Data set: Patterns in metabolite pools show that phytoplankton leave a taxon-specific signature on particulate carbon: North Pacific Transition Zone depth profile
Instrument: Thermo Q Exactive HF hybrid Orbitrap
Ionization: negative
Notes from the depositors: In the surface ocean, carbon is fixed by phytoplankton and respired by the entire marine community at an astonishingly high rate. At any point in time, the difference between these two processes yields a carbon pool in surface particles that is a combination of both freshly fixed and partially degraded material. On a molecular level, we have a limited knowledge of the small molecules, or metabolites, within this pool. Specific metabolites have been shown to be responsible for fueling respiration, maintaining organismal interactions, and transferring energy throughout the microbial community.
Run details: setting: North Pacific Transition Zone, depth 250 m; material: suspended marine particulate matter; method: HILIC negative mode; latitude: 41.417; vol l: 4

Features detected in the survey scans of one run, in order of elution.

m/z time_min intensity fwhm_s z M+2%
88.003 2.61 1.8e5 97 - -
98.024 2.61 1.5e5 77 - -
129.055 2.64 1.9e5 60 - -
348.870 2.64 1.3e5 25 - -
117.018 2.64 1.1e5 7 - -
95.979 2.64 1.0e5 10 - -
102.055 2.65 1.6e5 34 - -
84.008 2.67 3.8e5 414 - -
61.998 2.67 1.9e5 11 - -
80.011 2.67 1.1e5 11 - -
187.061 2.67 8.7e4 14 - -
227.576 2.70 2.3e5 54 - -
125.899 2.70 2.3e5 28 - -
338.910 2.70 1.2e5 7 - -
132.056 2.73 1.5e5 7 - -
250.037 2.74 1.5e5 46 - -
154.087 2.74 1.3e5 6 - -
560.877 2.76 2.3e5 32 - -
61.009 2.76 1.8e5 15 - -
60.974 2.80 2.0e5 34 - -
227.578 2.80 1.9e5 5 - -
107.933 2.80 1.2e5 17 - -
104.042 2.80 1.1e5 25 - -
127.896 2.82 8.8e4 5 - -
196.866 2.86 1.4e5 15 - -
160.911 2.86 1.4e5 42 - -
227.202 2.86 1.2e5 15 - -
72.992 2.88 1.6e5 15 - -
238.109 2.91 2.0e5 29 - -
76.969 2.91 1.7e5 10 - -
91.029 2.92 3.5e5 19 - -
145.051 2.92 3.0e5 7 - -
61.004 2.92 2.5e5 17 - -
171.067 2.92 2.1e5 5 - -
138.019 2.92 1.6e5 8 - -
81.045 2.92 1.3e5 8 - -
98.966 2.92 1.0e5 10 - -
95.979 2.92 1.0e5 7 - -
91.039 2.94 1.3e5 12 - -
157.050 2.94 1.3e5 8 - -
